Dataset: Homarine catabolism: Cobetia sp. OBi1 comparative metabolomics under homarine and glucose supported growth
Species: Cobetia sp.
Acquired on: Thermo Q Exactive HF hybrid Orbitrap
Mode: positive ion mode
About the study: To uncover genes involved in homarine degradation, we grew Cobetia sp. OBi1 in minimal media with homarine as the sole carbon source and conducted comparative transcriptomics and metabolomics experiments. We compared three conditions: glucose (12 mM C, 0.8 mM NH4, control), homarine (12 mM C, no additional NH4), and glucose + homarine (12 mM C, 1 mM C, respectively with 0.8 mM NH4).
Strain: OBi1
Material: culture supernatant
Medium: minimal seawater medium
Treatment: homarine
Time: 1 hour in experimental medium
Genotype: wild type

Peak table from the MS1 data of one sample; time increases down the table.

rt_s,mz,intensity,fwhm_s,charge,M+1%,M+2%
144,536.166,2.5e4,7,-,-,-
144,236.074,2.3e4,10,-,-,-
145,368.098,7.1e4,42,-,-,-
145,478.208,4.5e4,29,-,-,-
146,283.070,9.0e4,29,-,-,-
146,464.374,7.3e4,7,-,-,-
146,397.166,5.4e4,13,-,-,-
146,158.097,5.0e4,14,-,-,-
146,117.111,4.4e4,20,-,-,-
146,126.128,3.1e4,11,-,-,-
146,105.954,3.0e4,15,-,-,-
146,428.207,2.7e4,10,-,-,-
146,148.040,2.1e4,8,-,-,-
146,360.180,1.0e5,130,-,-,-
146,158.081,4.8e4,34,-,-,-
146,145.979,2.9e4,14,-,-,-
146,246.243,2.7e4,5,-,-,-
146,128.954,2.2e4,11,-,-,-
146,100.040,1.9e4,5,-,-,-
147,262.092,9.1e4,49,-,-,-
147,315.301,7.5e4,29,-,-,-
147,127.073,5.9e4,74,-,-,-
147,397.974,5.5e4,28,-,-,-
147,384.979,4.7e4,25,-,-,-
147,133.134,2.8e4,42,-,-,-
147,515.161,2.7e4,16,-,-,-
147,456.027,2.6e4,18,-,-,-
147,155.045,2.6e4,10,-,-,-
147,304.176,2.3e4,6,-,-,-
148,105.045,7.0e4,18,-,-,-
148,151.012,6.0e4,21,-,-,-
148,93.045,5.1e4,97,-,-,-
148,97.992,3.3e4,32,-,-,-
148,372.961,3.2e4,17,-,-,-
148,399.972,2.8e4,28,-,-,-
148,227.424,2.7e4,13,-,-,-
148,299.044,2.6e4,42,-,-,-
148,358.130,2.5e4,40,-,-,-
148,384.359,2.0e4,7,-,-,-
149,147.984,6.6e4,15,-,-,-
149,140.144,5.7e4,20,-,-,-
149,194.998,4.6e4,82,-,-,-
149,179.064,2.9e4,7,-,-,-
149,121.029,2.7e4,35,-,-,-
149,192.889,2.6e4,7,-,-,-
149,134.097,2.2e4,14,-,-,-
149,143.040,2.0e4,12,-,-,-
150,398.995,1.1e5,29,-,-,-
150,162.009,1.0e5,17,-,-,-
150,72.045,4.9e4,22,-,-,-
150,339.921,3.2e4,16,-,-,-
150,138.103,2.1e4,8,-,-,-
151,237.912,1.2e5,13,-,-,-
151,103.956,6.9e4,19,-,-,-
151,250.942,6.6e4,12,-,-,-
151,442.869,3.3e4,13,-,-,-
151,213.160,2.7e4,14,-,-,-
151,102.067,2.6e4,18,-,-,-
151,163.098,2.2e4,5,-,-,-
151,183.113,2.0e4,7,-,-,-
152,411.990,2.0e5,25,-,-,-
152,149.014,1.5e5,19,-,-,-
152,413.988,1.0e5,17,-,-,-
152,429.016,5.6e4,21,-,-,-
152,359.966,3.6e4,31,-,-,-
152,322.848,3.3e4,5,-,-,-
152,141.114,3.2e4,43,-,-,-
152,141.102,2.6e4,19,-,-,-
153,324.846,3.3e4,9,-,-,-
153,218.139,3.0e4,33,-,-,-
153,183.102,2.9e4,6,-,-,-
153,286.213,2.4e4,15,-,-,-
153,211.072,2.3e4,11,-,-,-
154,357.968,5.9e4,30,-,-,-
154,370.963,5.4e4,18,-,-,-
154,164.007,4.9e4,21,-,-,-
154,252.940,4.8e4,15,-,-,-
154,275.278,2.3e4,6,-,-,-
154,709.516,2.0e4,11,-,-,-
155,84.064,1.4e5,205,-,-,-
155,400.993,5.5e4,19,-,-,-
155,84.058,3.1e4,25,-,-,-
155,261.122,2.2e4,5,-,-,-
155,75.094,2.0e4,10,-,-,-
156,148.059,5.0e4,34,-,-,-
156,157.098,2.8e4,33,-,-,-
156,213.124,2.6e4,7,-,-,-
156,71.050,2.1e4,6,-,-,-
157,141.139,4.5e4,101,-,-,-
157,143.082,4.3e4,38,-,-,-
157,82.053,2.8e4,19,-,-,-
157,149.082,2.1e4,15,-,-,-
157,170.027,2.0e4,5,-,-,-
157,398.041,2.5e4,7,-,-,-
157,251.985,2.1e4,6,-,-,-
157,328.191,2.1e4,6,-,-,-
157,155.045,1.9e4,7,-,-,-
158,86.061,2.1e5,57,-,-,-
158,536.166,2.5e4,31,-,-,-
158,197.093,2.2e4,6,-,-,-
